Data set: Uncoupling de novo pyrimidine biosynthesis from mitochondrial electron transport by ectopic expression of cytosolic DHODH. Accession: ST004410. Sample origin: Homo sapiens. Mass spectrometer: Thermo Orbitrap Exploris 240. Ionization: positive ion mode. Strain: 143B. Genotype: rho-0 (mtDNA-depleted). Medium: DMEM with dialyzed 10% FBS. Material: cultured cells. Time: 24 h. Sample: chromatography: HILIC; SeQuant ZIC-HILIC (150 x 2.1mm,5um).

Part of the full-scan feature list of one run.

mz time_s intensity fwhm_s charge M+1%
85.076 25 1.1e6 4 - -
104.071 29 1.3e6 9 - -
212.095 30 3.6e6 6 - -
171.113 33 1.7e6 14 - -
104.071 34 1.4e6 11 - -
234.077 34 1.1e6 7 - -
171.113 42 1.8e6 9 - -
212.095 44 3.8e6 8 - -
234.077 44 1.1e6 8 - -
171.113 49 1.7e6 5 - -
212.095 50 3.9e6 9 1 0
234.077 53 1.1e6 9 - -
171.113 55 1.7e6 9 - -
104.071 55 1.5e6 18 - -
234.077 59 1.1e6 8 - -
100.076 63 2.9e6 35 - -
836.544 64 1.1e6 6 1 60
838.559 64 1.1e6 5 1 63
766.539 65 2.9e6 12 1 66
750.544 65 1.6e6 13 1 51
674.463 65 1.4e6 9 1 62
756.554 66 4.2e6 12 1 49
792.590 66 3.5e6 12 1 55
724.528 66 2.5e6 17 1 47
84.621 66 1.9e6 5 - -
552.197 66 1.4e6 7 1 44
808.585 67 1.6e7 12 1 54
782.570 67 1.6e7 12 1 47
806.570 67 8.5e6 12 1 48
730.538 67 7.6e6 12 1 44
832.585 67 6.0e6 11 1 51
772.585 67 5.7e6 12 1 53
680.480 67 5.4e6 11 1 45
794.606 67 5.0e6 13 1 47
834.601 67 4.6e6 12 1 55
610.184 67 3.6e6 10 1 51
663.454 67 3.4e6 12 1 48
780.554 67 3.0e6 11 1 51
718.540 67 2.5e6 13 1 44
814.633 67 1.8e6 13 1 56
766.575 67 1.7e6 14 1 48
748.528 67 1.5e6 12 1 55
81.507 67 1.4e6 12 - -
760.585 68 9.6e7 13 1 46
732.554 68 7.3e7 12 1 43
786.601 68 5.2e7 13 1 47
758.569 68 4.4e7 12 1 45
391.284 68 2.9e7 13 1 27
706.538 68 2.1e7 13 1 45
784.585 68 1.5e7 13 1 47
746.606 68 1.2e7 14 1 43
718.575 68 1.2e7 12 1 43
746.570 68 9.0e6 14 1 46
810.601 68 8.9e6 13 1 47
768.590 68 6.9e6 13 1 53
704.523 68 6.2e6 11 1 43
744.590 68 5.8e6 13 1 48
84.510 68 4.7e6 12 1 3
436.342 68 4.3e6 11 1 23
81.395 68 3.6e6 11 - -
692.559 68 3.5e6 12 - -
836.617 68 3.2e6 14 1 57
744.555 68 3.1e6 14 1 55
678.507 68 2.9e6 12 1 40
701.559 68 2.9e6 14 - -
770.607 68 2.6e6 13 1 59
87.400 68 2.6e6 12 - -
768.556 68 2.3e6 15 1 52
84.286 68 2.2e6 11 - -
796.622 68 2.1e6 18 1 62
675.544 68 1.7e6 17 1 43
742.574 68 1.4e6 10 1 52
820.622 68 1.2e6 13 1 59
692.523 68 1.1e6 11 1 37
703.575 69 6.6e6 15 1 43
772.621 69 3.1e6 13 1 47
716.559 69 2.3e6 12 1 59
720.555 69 1.4e6 13 1 61
690.544 69 1.3e6 13 1 53
818.606 69 1.3e6 12 1 56
536.165 69 1.3e6 9 1 47
813.620 71 1.7e6 12 - -
789.618 71 1.6e6 18 - -
702.563 71 1.2e6 13 - -
754.538 71 1.2e6 12 - -
693.563 72 1.4e6 14 1 22
470.348 73 1.5e6 14 1 36
279.159 73 1.1e6 20 1 20
879.883 74 1.6e6 6 - -
880.084 74 1.6e6 7 - -
879.682 75 1.2e6 6 - -
404.193 80 2.8e6 13 1 28
294.206 80 2.6e6 20 - -
387.180 81 3.4e8 18 1 24
267.123 81 1.8e7 17 1 15
105.070 81 8.3e6 18 1 12
369.170 81 5.6e6 19 1 26
298.274 81 2.2e6 20 1 28
96.795 81 1.2e6 18 - -
221.117 81 1.2e6 20 - -
105.071 81 1.1e6 12 - -
404.206 82 3.6e8 17 1 25
432.238 82 5.8e7 19 1 24
281.102 82 6.1e6 16 1 14
296.258 82 3.9e6 18 - -
280.263 82 2.5e6 20 1 23
121.065 82 2.2e6 17 - -
414.285 82 2.1e6 21 1 28
524.371 82 1.5e6 21 - -
101.052 82 1.2e6 18 - -
522.355 83 3.5e6 21 1 37
341.196 83 1.3e6 20 1 21
404.200 84 6.2e6 11 - -
387.174 84 5.9e6 16 1 20
790.380 84 5.3e6 14 1 56
490.244 84 1.6e6 19 - -
430.203 84 1.1e6 18 - -
226.180 85 5.9e6 4 1 23
335.106 85 5.4e6 9 1 16
160.043 85 1.6e6 9 - -
294.243 85 1.2e6 19 - -
297.262 85 1.1e6 16 - -
192.138 86 3.4e6 11 1 14
207.159 86 1.8e6 9 1 13
226.180 87 8.8e6 5 1 15
244.191 87 7.3e6 7 1 16
496.340 87 5.8e6 18 1 28
158.154 87 2.0e6 10 1 12
387.193 87 1.9e6 14 - -
404.221 87 1.8e6 16 - -
482.360 88 1.4e6 18 - -
230.248 89 1.2e6 10 1 14
182.154 91 3.7e6 6 1 11
445.233 91 3.7e6 6 1 25
212.164 91 3.6e6 6 1 11
230.175 91 2.3e6 6 1 14
172.133 91 1.3e6 6 - -
300.290 91 1.2e6 24 1 22
343.296 91 1.1e6 6 1 23
171.113 92 2.8e6 33 - -
300.202 92 1.3e6 5 - -
165.112 92 1.3e6 4 - -
231.170 92 1.1e6 5 - -
239.139 93 4.5e6 4 1 11
195.123 93 4.2e6 5 - -
100.076 93 3.0e6 40 - -
239.149 93 2.8e6 4 1 5
198.149 93 2.0e6 4 - -
216.159 93 1.1e6 4 - -
285.133 94 3.9e6 5 1 13
307.115 94 3.2e6 8 1 13
165.076 94 3.1e6 4 1 7
170.117 94 1.6e6 4 - -
302.160 94 1.1e6 5 1 14
388.196 94 1.0e6 7 1 21
212.095 96 1.8e7 22 1 8
114.091 96 1.1e7 4 - -
171.113 96 6.2e6 19 1 9
104.071 96 5.2e6 13 1 5
330.191 96 4.9e6 11 1 18
190.107 96 4.4e6 15 1 7
194.085 96 3.7e6 20 1 6
151.096 97 1.1e6 19 - -
114.091 99 1.7e7 8 1 6
206.139 99 1.8e6 13 1 9
220.118 100 1.9e7 8 1 9
305.124 100 1.1e6 9 1 17
114.091 105 1.1e7 6 - -
234.077 108 2.1e6 35 1 8
220.118 120 2.7e6 8 1 10
114.091 122 4.3e6 13 - -
100.076 137 3.3e6 18 - -
85.076 138 1.2e6 4 - -
85.076 147 1.2e6 3 - -
124.087 150 1.8e6 3 - -
74.060 150 1.2e6 4 - -
326.378 151 3.8e6 6 1 24
100.076 151 3.7e6 6 - -
306.181 151 3.3e6 4 1 19
285.133 151 2.9e6 5 1 12
226.180 151 2.3e6 5 1 12
360.363 151 2.3e6 5 1 27
165.076 151 2.0e6 5 - -
304.300 152 2.1e7 35 1 23
332.331 152 1.7e7 7 1 24
298.097 152 1.2e7 4 1 12
239.139 152 7.5e6 4 1 12
123.055 152 7.2e6 4 - -
167.093 152 6.3e6 3 1 7
69.045 152 4.7e6 3 - -
206.139 152 4.4e6 4 1 11
170.118 152 3.3e6 4 - -
229.155 152 2.9e6 4 - -
139.050 152 2.3e6 3 - -
215.139 152 2.3e6 3 1 9
219.134 152 2.2e6 3 1 11
354.145 152 1.8e6 4 - -
189.123 152 1.7e6 3 - -
188.128 152 1.6e6 4 - -
233.150 152 1.4e6 3 - -
203.139 152 1.3e6 4 - -
204.123 152 1.2e6 4 - -
355.064 152 1.1e6 4 - -
118.086 153 5.1e6 5 1 5
168.066 153 2.1e6 5 1 8
140.082 153 1.6e6 3 - -
212.095 154 6.1e6 6 - -
220.118 154 5.0e6 4 - -
104.071 154 2.4e6 5 - -
171.113 154 1.7e6 5 - -
171.113 160 1.7e6 6 - -
232.154 163 1.3e6 11 1 13
100.076 164 2.9e6 11 - -
221.121 165 6.3e6 6 - -
104.071 165 2.5e6 10 - -
171.113 165 1.8e6 10 - -
220.118 169 7.8e7 12 1 10
242.100 169 9.6e6 8 1 10
202.107 169 1.6e6 8 1 10
461.211 169 1.1e6 9 1 19
104.071 170 2.4e6 10 - -
202.107 172 1.4e6 7 - -
305.124 175 7.6e6 15 1 15
100.076 175 2.9e6 15 - -
171.113 175 1.6e6 5 - -
104.071 183 2.3e6 8 - -
100.076 184 2.9e6 10 - -
234.077 190 1.6e6 23 - -
171.113 194 1.7e6 6 - -
104.071 198 2.3e6 23 - -
171.113 201 1.7e6 6 - -
171.113 203 1.7e6 5 - -
234.077 205 1.8e6 13 - -
166.086 208 2.4e7 5 - -
120.081 208 3.5e6 5 1 9
194.085 208 1.4e6 9 - -
234.077 211 2.9e6 108 - -
104.071 211 2.6e6 7 - -
120.081 213 9.5e6 5 1 9
166.086 216 6.2e7 12 1 10
104.071 216 2.8e6 10 - -
194.085 216 2.1e6 54 - -
171.113 216 2.0e6 16 - -
120.081 216 9.2e6 8 1 10
100.076 216 3.0e6 7 - -
132.102 218 1.0e6 7 - -
100.076 224 3.0e6 4 - -
120.081 225 3.6e6 7 - -
171.113 226 1.8e6 8 - -
132.102 227 3.4e6 7 - -
132.102 232 7.2e6 6 - -
104.071 232 3.1e6 14 - -
171.113 232 1.7e6 7 - -
88.076 232 1.7e6 12 1 4
241.080 235 2.4e6 11 - -
86.096 235 1.8e6 7 - -
86.096 241 4.6e6 6 - -
130.050 241 1.3e6 13 1 6
86.096 244 7.4e6 3 - -
132.102 245 4.6e7 6 - -
171.113 245 1.9e6 11 - -
219.098 246 6.8e6 23 1 9
241.079 246 3.8e6 11 1 9
100.076 246 3.0e6 22 - -
86.096 247 9.2e6 3 - -
132.104 247 1.5e6 5 - -
132.102 249 5.4e7 7 1 7
86.096 250 9.7e6 18 - -
171.113 251 2.0e6 8 - -
162.076 255 2.0e6 7 1 7
100.076 259 2.9e6 7 - -
130.159 260 1.1e6 16 1 10
171.113 260 1.9e6 7 - -
86.097 263 5.2e6 5 - -
100.076 271 2.9e6 12 - -
171.113 271 2.0e6 8 - -
209.092 271 1.1e6 21 - -
132.102 272 5.0e7 10 - -
86.096 273 1.1e7 10 1 6
194.085 273 2.0e6 46 - -
132.102 274 4.9e7 10 - -
86.097 277 9.2e6 6 - -
100.076 277 2.8e6 4 - -
104.071 278 2.7e6 7 - -
100.076 281 3.0e6 11 - -
150.058 283 1.1e7 7 - -
171.113 287 1.9e6 8 - -
150.058 289 1.7e7 7 1 0
133.032 289 1.8e6 10 1 6
100.076 293 3.0e6 18 - -
171.113 296 2.0e6 7 - -
205.097 297 2.7e6 5 - -
104.071 302 3.6e6 28 - -
171.113 304 2.2e6 10 - -
205.097 306 1.0e7 8 1 13
188.071 306 9.8e6 8 1 13
190.107 306 1.3e6 35 - -
190.107 309 1.2e6 7 - -
104.071 310 3.6e6 10 - -
100.076 313 2.9e6 13 - -
171.113 314 2.1e6 7 - -
171.113 317 2.2e6 8 - -
118.086 319 2.3e6 6 - -
85.076 320 1.1e6 4 - -
100.076 322 2.6e6 7 - -
72.081 322 1.2e6 6 - -
118.086 324 7.5e6 4 1 7
126.136 325 4.1e6 5 - -
72.081 325 2.5e6 3 - -
194.085 327 1.9e6 19 - -
80.131 329 2.4e6 5 - -
118.086 331 3.3e7 6 - -
104.071 331 4.1e6 22 - -
72.081 332 9.1e6 7 - -
194.085 332 2.8e6 6 - -
212.095 333 1.7e7 92 1 0
126.136 334 3.5e7 8 1 4
80.131 334 6.2e6 6 - -
118.086 336 4.2e7 10 1 0
72.081 336 1.1e7 9 1 4
194.084 336 2.9e6 10 - -
234.077 336 2.6e6 51 - -
190.107 336 1.4e6 8 - -
126.136 337 3.7e7 7 1 6
119.090 337 2.4e6 14 1 2
116.071 338 6.8e6 5 - -
100.076 338 2.8e6 8 - -
104.071 339 3.9e6 15 1 5
171.113 339 2.7e6 21 - -
80.131 340 8.6e6 8 1 4
190.107 340 1.2e6 18 - -
126.136 342 3.8e7 7 - -
70.065 343 1.5e6 5 - -
116.071 344 4.0e7 7 1 11
70.065 345 3.7e6 3 - -
80.131 346 2.7e6 4 - -
171.113 346 2.3e6 5 - -
116.071 351 1.6e8 4 - -
70.065 353 1.1e7 7 - -
116.071 355 2.2e8 11 1 6
70.065 355 1.2e7 7 1 4
171.113 355 2.7e6 8 - -
70.065 357 1.1e7 5 1 4
116.068 357 1.5e6 11 - -
90.091 358 2.4e6 10 - -
171.113 358 2.3e6 5 - -
327.158 360 3.4e6 11 1 13
116.071 361 1.4e8 6 1 6
190.107 365 1.2e6 20 1 9
100.076 366 2.7e6 13 - -
104.071 366 2.6e6 22 - -
126.136 366 1.2e6 8 - -
171.113 368 2.3e6 4 - -
165.055 371 4.4e6 6 - -
183.084 371 2.5e6 6 - -
171.113 371 2.4e6 9 - -
100.076 374 2.6e6 4 - -
136.076 374 1.7e6 7 - -
214.091 374 1.6e6 37 - -
183.084 375 3.7e6 3 1 7
165.055 376 6.7e6 6 1 10
213.098 377 2.6e6 37 - -
122.081 377 1.9e6 6 1 4
177.043 377 1.5e6 7 - -
162.112 377 1.1e6 12 1 10
182.081 378 3.8e7 16 1 11
212.095 378 3.2e7 38 1 0
136.076 378 1.9e6 7 1 9
171.113 380 2.1e6 16 - -
177.043 382 2.1e6 5 - -
166.053 393 1.2e6 7 1 6
177.043 394 3.3e6 12 - -
247.058 398 3.1e6 8 1 7
711.070 398 9.4e6 23 1 8
709.073 398 4.6e6 23 1 8
336.053 398 2.3e6 24 - -
719.058 398 2.2e6 23 1 5
283.050 398 1.7e6 21 - -
446.054 398 1.2e6 23 1 31
713.067 399 1.1e7 23 1 8
717.061 399 5.1e6 23 - -
338.050 399 4.9e6 23 - -
340.047 399 3.8e6 23 - -
179.040 399 3.6e6 23 - -
177.043 399 3.6e6 7 - -
285.047 399 2.6e6 23 - -
287.044 399 1.8e6 21 - -
342.044 399 1.6e6 23 - -
181.038 399 1.2e6 7 - -
707.076 399 1.2e6 22 1 7
102.128 401 2.3e6 10 1 6
104.071 404 3.4e6 7 - -
100.076 404 2.5e6 12 - -
171.113 404 2.4e6 12 - -
182.081 404 1.5e6 8 - -
205.068 405 2.9e6 4 1 6
234.077 405 1.5e6 3 - -
349.118 412 2.1e6 22 1 13
104.071 414 3.7e6 13 1 6
100.076 414 2.6e6 12 - -
